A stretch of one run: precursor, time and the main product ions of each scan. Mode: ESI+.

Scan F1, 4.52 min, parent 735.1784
-----
	peak_mz 225.9721 | h 11
	peak_mz 233.0774 | h 17
	peak_mz 234.0797 | h 16
	peak_mz 240.0552 | h 16
	peak_mz 264.1020 | h 15
	peak_mz 280.0786 | h 17
	peak_mz 281.0754 | h 11
	peak_mz 295.0970 | h 19
	peak_mz 313.1047 | h 20
	peak_mz 321.2571 | h 21
	peak_mz 335.0870 | h 20
	peak_mz 336.0857 | h 19
	peak_mz 340.0909 | h 17
	peak_mz 342.0818 | h 14
	peak_mz 357.1038 | h 32
	peak_mz 358.0857 | h 11
	peak_mz 379.0736 | h 100
	peak_mz 380.0858 | h 25
	peak_mz 381.0730 | h 13
	peak_mz 381.0861 | h 11
	peak_mz 383.2267 | h 13
	peak_mz 395.0414 | h 29
	peak_mz 397.0835 | h 28
	peak_mz 399.0932 | h 19
	peak_mz 400.0360 | h 14
	peak_mz 401.0483 | h 16
	peak_mz 409.0348 | h 13
	peak_mz 413.0565 | h 41
	peak_mz 421.0690 | h 16
	peak_mz 431.0700 | h 16
	peak_mz 506.0930 | h 19
	peak_mz 546.0984 | h 20
	peak_mz 548.3052 | h 11
	peak_mz 549.1351 | h 19
	peak_mz 550.9789 | h 13
	peak_mz 689.4425 | h 13
-----

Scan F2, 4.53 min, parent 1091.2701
-----
	peak_mz 184.1047 | h 11
	peak_mz 189.0223 | h 22
	peak_mz 238.8356 | h 13
	peak_mz 254.2212 | h 12
	peak_mz 335.0840 | h 13
	peak_mz 357.0880 | h 18
	peak_mz 361.2114 | h 15
	peak_mz 379.0226 | h 11
	peak_mz 379.0771 | h 100
	peak_mz 379.4024 | h 14
	peak_mz 380.0790 | h 31
	peak_mz 381.0876 | h 12
	peak_mz 397.0840 | h 25
	peak_mz 398.0876 | h 12
	peak_mz 399.0773 | h 11
	peak_mz 401.0500 | h 14
	peak_mz 403.0711 | h 12
	peak_mz 414.0529 | h 12
	peak_mz 426.0170 | h 12
	peak_mz 497.9640 | h 14
	peak_mz 503.0484 | h 17
	peak_mz 526.0858 | h 11
	peak_mz 654.5628 | h 12
	peak_mz 675.9997 | h 12
	peak_mz 689.0089 | h 13
	peak_mz 697.0567 | h 15
	peak_mz 735.1124 | h 13
	peak_mz 741.5642 | h 12
	peak_mz 751.0574 | h 16
	peak_mz 756.1769 | h 12
	peak_mz 775.3373 | h 17
	peak_mz 799.9135 | h 12
	peak_mz 813.5369 | h 13
	peak_mz 817.9595 | h 11
	peak_mz 871.0365 | h 14
	peak_mz 923.3854 | h 12
-----

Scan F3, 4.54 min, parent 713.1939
-----
	peak_mz 44.9881 | h 24
	peak_mz 57.0327 | h 25
	peak_mz 128.1514 | h 36
	peak_mz 132.9908 | h 31
	peak_mz 139.9467 | h 26
	peak_mz 248.1084 | h 26
	peak_mz 251.1776 | h 23
	peak_mz 269.8156 | h 34
	peak_mz 282.0473 | h 30
	peak_mz 291.0289 | h 24
	peak_mz 292.9504 | h 28
	peak_mz 295.0936 | h 32
	peak_mz 323.1328 | h 23
	peak_mz 327.4043 | h 24
	peak_mz 332.1933 | h 37
	peak_mz 339.1690 | h 25
	peak_mz 340.0984 | h 52
	peak_mz 341.1108 | h 27
	peak_mz 344.0689 | h 24
	peak_mz 357.0941 | h 100
	peak_mz 358.0976 | h 55
	peak_mz 370.7568 | h 27
	peak_mz 387.0623 | h 27
	peak_mz 392.1261 | h 25
	peak_mz 401.0598 | h 25
	peak_mz 420.2975 | h 34
	peak_mz 421.2842 | h 31
	peak_mz 444.8546 | h 23
	peak_mz 463.2981 | h 28
	peak_mz 483.5902 | h 34
	peak_mz 505.0817 | h 27
	peak_mz 550.3999 | h 25
	peak_mz 605.0394 | h 23
	peak_mz 610.9923 | h 25
	peak_mz 686.8530 | h 23
	peak_mz 700.1026 | h 24
-----

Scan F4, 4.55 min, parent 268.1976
-----
	peak_mz 76.0001 | h 22
	peak_mz 122.9047 | h 30
	peak_mz 144.0688 | h 33
	peak_mz 147.0535 | h 19
	peak_mz 147.9841 | h 23
	peak_mz 160.9328 | h 20
	peak_mz 165.0707 | h 21
	peak_mz 166.0760 | h 25
	peak_mz 167.0880 | h 100
	peak_mz 168.0942 | h 36
	peak_mz 170.0883 | h 27
	peak_mz 171.1178 | h 27
	peak_mz 180.0902 | h 25
	peak_mz 181.0979 | h 22
	peak_mz 182.1010 | h 18
	peak_mz 183.0988 | h 25
	peak_mz 188.0276 | h 26
	peak_mz 193.1062 | h 25
	peak_mz 195.7719 | h 6
	peak_mz 198.9285 | h 24
	peak_mz 199.0577 | h 29
	peak_mz 207.1239 | h 28
	peak_mz 208.8547 | h 22
	peak_mz 209.1278 | h 53
	peak_mz 231.1051 | h 27
	peak_mz 234.0783 | h 22
	peak_mz 235.0887 | h 18
	peak_mz 247.1000 | h 21
	peak_mz 252.1817 | h 21
	peak_mz 264.0018 | h 26
	peak_mz 265.0571 | h 25
-----

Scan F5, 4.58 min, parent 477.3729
-----
	peak_mz 66.9976 | h 12
	peak_mz 78.9412 | h 13
	peak_mz 92.1275 | h 15
	peak_mz 98.0028 | h 23
	peak_mz 164.1171 | h 14
	peak_mz 167.8814 | h 10
	peak_mz 167.9330 | h 10
	peak_mz 173.1126 | h 17
	peak_mz 197.0606 | h 14
	peak_mz 217.0534 | h 12
	peak_mz 230.9236 | h 13
	peak_mz 231.1777 | h 11
	peak_mz 249.0310 | h 15
	peak_mz 249.1566 | h 11
	peak_mz 250.1441 | h 11
	peak_mz 250.1781 | h 100
	peak_mz 251.1215 | h 17
	peak_mz 251.1736 | h 19
	peak_mz 252.1754 | h 14
	peak_mz 262.8389 | h 6
	peak_mz 269.0805 | h 15
	peak_mz 275.8744 | h 6
	peak_mz 280.9654 | h 11
	peak_mz 294.7621 | h 11
	peak_mz 301.8813 | h 13
	peak_mz 306.8500 | h 14
	peak_mz 318.0582 | h 10
	peak_mz 331.1277 | h 18
	peak_mz 333.1371 | h 15
	peak_mz 349.3870 | h 8
	peak_mz 375.3467 | h 19
	peak_mz 377.1689 | h 20
	peak_mz 392.3311 | h 12
	peak_mz 422.1602 | h 15
	peak_mz 447.1747 | h 17
	peak_mz 474.3083 | h 14
-----

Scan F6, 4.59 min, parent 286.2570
-----
	peak_mz 56.0121 | h 16
	peak_mz 75.8839 | h 13
	peak_mz 103.9276 | h 15
	peak_mz 106.9049 | h 12
	peak_mz 114.9744 | h 14
	peak_mz 117.0732 | h 14
	peak_mz 128.0634 | h 17
	peak_mz 129.0668 | h 48
	peak_mz 130.0795 | h 37
	peak_mz 131.0858 | h 26
	peak_mz 132.0902 | h 23
	peak_mz 134.1039 | h 13
	peak_mz 141.0696 | h 14
	peak_mz 143.0821 | h 16
	peak_mz 144.0931 | h 28
	peak_mz 144.9395 | h 12
	peak_mz 145.0996 | h 73
	peak_mz 146.1048 | h 20
	peak_mz 155.0837 | h 20
	peak_mz 156.0941 | h 13
	peak_mz 157.0654 | h 12
	peak_mz 157.1025 | h 28
	peak_mz 158.1273 | h 16
	peak_mz 159.1167 | h 32
	peak_mz 160.1131 | h 14
	peak_mz 169.0981 | h 15
	peak_mz 170.1064 | h 15
	peak_mz 172.0170 | h 15
	peak_mz 173.1319 | h 100
	peak_mz 174.1353 | h 50
	peak_mz 180.9237 | h 13
	peak_mz 185.1315 | h 40
	peak_mz 187.1458 | h 30
	peak_mz 216.9477 | h 21
	peak_mz 244.9396 | h 18
	peak_mz 284.2105 | h 15
-----

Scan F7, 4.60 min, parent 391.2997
-----
	peak_mz 72.9056 | h 11
	peak_mz 91.0569 | h 13
	peak_mz 100.0762 | h 100
	peak_mz 100.8725 | h 7
	peak_mz 101.0785 | h 12
	peak_mz 103.0610 | h 9
	peak_mz 105.0680 | h 26
	peak_mz 115.0534 | h 10
	peak_mz 132.0765 | h 12
	peak_mz 133.0622 | h 50
	peak_mz 134.0716 | h 11
	peak_mz 143.0932 | h 18
	peak_mz 149.0226 | h 14
	peak_mz 158.0897 | h 14
	peak_mz 171.0968 | h 16
	peak_mz 173.8412 | h 10
	peak_mz 184.9643 | h 11
	peak_mz 194.1488 | h 12
	peak_mz 199.0042 | h 9
	peak_mz 206.0738 | h 8
	peak_mz 222.1141 | h 13
	peak_mz 227.0653 | h 16
	peak_mz 229.1334 | h 10
	peak_mz 250.0180 | h 13
	peak_mz 258.2096 | h 14
	peak_mz 261.1056 | h 12
	peak_mz 282.1240 | h 9
	peak_mz 284.1434 | h 10
	peak_mz 285.0533 | h 7
	peak_mz 286.2102 | h 17
	peak_mz 287.2247 | h 9
	peak_mz 288.2309 | h 24
	peak_mz 302.1646 | h 9
	peak_mz 305.2261 | h 12
	peak_mz 315.1152 | h 10
	peak_mz 391.3013 | h 14
-----

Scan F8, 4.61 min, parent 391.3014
-----
	peak_mz 100.0784 | h 59
	peak_mz 105.0734 | h 31
	peak_mz 132.0834 | h 23
	peak_mz 133.0669 | h 100
	peak_mz 145.0211 | h 30
	peak_mz 148.9371 | h 21
	peak_mz 149.0260 | h 64
	peak_mz 152.1091 | h 36
	peak_mz 153.8914 | h 23
	peak_mz 162.0786 | h 22
	peak_mz 198.9173 | h 37
	peak_mz 213.9214 | h 8
	peak_mz 224.8993 | h 23
	peak_mz 225.1172 | h 18
	peak_mz 248.8959 | h 19
	peak_mz 258.2130 | h 25
	peak_mz 266.1307 | h 28
	peak_mz 286.2173 | h 21
	peak_mz 297.2171 | h 30
	peak_mz 302.1544 | h 25
	peak_mz 304.2223 | h 32
	peak_mz 304.2426 | h 11
	peak_mz 306.2401 | h 26
	peak_mz 326.8894 | h 19
	peak_mz 348.1678 | h 18
	peak_mz 375.9136 | h 28
	peak_mz 389.2699 | h 17
-----

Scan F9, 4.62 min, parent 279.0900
-----
	peak_mz 95.0288 | h 33
	peak_mz 107.9674 | h 80
	peak_mz 124.0171 | h 61
	peak_mz 134.0717 | h 67
	peak_mz 134.8541 | h 71
	peak_mz 145.0228 | h 82
	peak_mz 146.0319 | h 85
	peak_mz 147.1452 | h 41
	peak_mz 161.0388 | h 62
	peak_mz 165.0797 | h 75
	peak_mz 169.1292 | h 13
	peak_mz 182.0419 | h 61
	peak_mz 185.1810 | h 48
	peak_mz 186.0487 | h 69
	peak_mz 194.0519 | h 16
	peak_mz 195.9111 | h 71
	peak_mz 196.0513 | h 79
	peak_mz 197.0494 | h 77
	peak_mz 201.0507 | h 64
	peak_mz 209.0762 | h 79
	peak_mz 217.9339 | h 59
	peak_mz 218.0544 | h 71
	peak_mz 222.1261 | h 75
	peak_mz 223.0258 | h 67
	peak_mz 223.0585 | h 64
	peak_mz 225.0695 | h 69
	peak_mz 233.0729 | h 49
	peak_mz 237.0550 | h 57
	peak_mz 238.0581 | h 56
	peak_mz 250.0653 | h 44
	peak_mz 250.8685 | h 66
	peak_mz 259.0644 | h 13
	peak_mz 259.0932 | h 100
	peak_mz 266.9885 | h 74
	peak_mz 277.0936 | h 77
-----

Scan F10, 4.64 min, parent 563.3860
-----
	peak_mz 137.9152 | h 51
	peak_mz 138.0508 | h 43
	peak_mz 151.0212 | h 55
	peak_mz 153.0064 | h 64
	peak_mz 162.8701 | h 54
	peak_mz 197.1808 | h 66
	peak_mz 201.1044 | h 53
	peak_mz 250.1859 | h 56
	peak_mz 259.7152 | h 41
	peak_mz 267.1447 | h 56
	peak_mz 284.1571 | h 45
	peak_mz 306.1044 | h 43
	peak_mz 323.1257 | h 63
	peak_mz 328.9114 | h 45
	peak_mz 330.3026 | h 53
	peak_mz 333.1336 | h 46
	peak_mz 333.1736 | h 48
	peak_mz 334.9670 | h 53
	peak_mz 339.3487 | h 52
	peak_mz 339.8439 | h 46
	peak_mz 368.8279 | h 51
	peak_mz 375.3622 | h 49
	peak_mz 391.2793 | h 46
	peak_mz 395.1786 | h 49
	peak_mz 407.6956 | h 47
	peak_mz 412.8436 | h 44
	peak_mz 429.2026 | h 46
	peak_mz 431.9569 | h 48
	peak_mz 459.3099 | h 49
	peak_mz 460.8083 | h 52
	peak_mz 467.4458 | h 47
	peak_mz 471.5642 | h 44
	peak_mz 487.3264 | h 100
	peak_mz 504.2859 | h 44
	peak_mz 560.9702 | h 43
	peak_mz 561.3505 | h 74
-----

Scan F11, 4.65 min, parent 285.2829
-----
	peak_mz 72.9057 | h 4
	peak_mz 81.0704 | h 4
	peak_mz 88.0941 | h 5
	peak_mz 102.0172 | h 5
	peak_mz 110.9785 | h 5
	peak_mz 115.0540 | h 7
	peak_mz 116.0622 | h 4
	peak_mz 117.0700 | h 9
	peak_mz 122.9158 | h 5
	peak_mz 125.8703 | h 5
	peak_mz 128.0662 | h 10
	peak_mz 129.0693 | h 15
	peak_mz 131.0853 | h 100
	peak_mz 132.0899 | h 7
	peak_mz 141.0746 | h 5
	peak_mz 143.0860 | h 19
	peak_mz 145.0667 | h 5
	peak_mz 145.0994 | h 15
	peak_mz 148.0738 | h 6
	peak_mz 155.0876 | h 19
	peak_mz 157.1063 | h 6
	peak_mz 159.1168 | h 16
	peak_mz 160.1208 | h 7
	peak_mz 169.9275 | h 4
	peak_mz 170.1039 | h 13
	peak_mz 171.1185 | h 20
	peak_mz 173.1337 | h 93
	peak_mz 174.1360 | h 20
	peak_mz 185.1327 | h 22
	peak_mz 186.1385 | h 9
	peak_mz 197.1382 | h 5
	peak_mz 198.1349 | h 5
	peak_mz 199.1500 | h 7
	peak_mz 210.1251 | h 5
	peak_mz 221.0981 | h 5
-----

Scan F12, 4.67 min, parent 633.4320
-----
	peak_mz 131.0813 | h 7
	peak_mz 156.0794 | h 7
	peak_mz 159.1151 | h 11
	peak_mz 173.1279 | h 9
	peak_mz 195.1182 | h 7
	peak_mz 209.1253 | h 9
	peak_mz 225.1652 | h 7
	peak_mz 239.1822 | h 17
	peak_mz 240.1942 | h 6
	peak_mz 267.7698 | h 8
	peak_mz 279.2568 | h 7
	peak_mz 281.1825 | h 7
	peak_mz 281.3160 | h 7
	peak_mz 286.1536 | h 7
	peak_mz 286.2520 | h 9
	peak_mz 290.3606 | h 7
	peak_mz 297.1179 | h 10
	peak_mz 332.1313 | h 7
	peak_mz 332.7924 | h 7
	peak_mz 335.2768 | h 6
	peak_mz 344.1323 | h 8
	peak_mz 345.1465 | h 11
	peak_mz 346.1589 | h 22
	peak_mz 348.1713 | h 69
	peak_mz 349.1790 | h 21
	peak_mz 350.1718 | h 19
	peak_mz 364.1726 | h 18
	peak_mz 364.3087 | h 7
	peak_mz 365.0461 | h 7
	peak_mz 366.1851 | h 100
	peak_mz 367.1884 | h 16
	peak_mz 368.1845 | h 43
	peak_mz 390.0835 | h 7
	peak_mz 403.3712 | h 7
	peak_mz 409.2847 | h 6
	peak_mz 513.4811 | h 9
-----

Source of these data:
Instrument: maXis
Preparation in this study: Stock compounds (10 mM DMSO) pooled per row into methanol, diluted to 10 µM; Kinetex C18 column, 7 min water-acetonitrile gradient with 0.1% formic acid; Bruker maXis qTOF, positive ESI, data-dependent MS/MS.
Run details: extract: methanol; run type: standard; dose: 10 µM
Study: NIH Pharmacologically Active Library
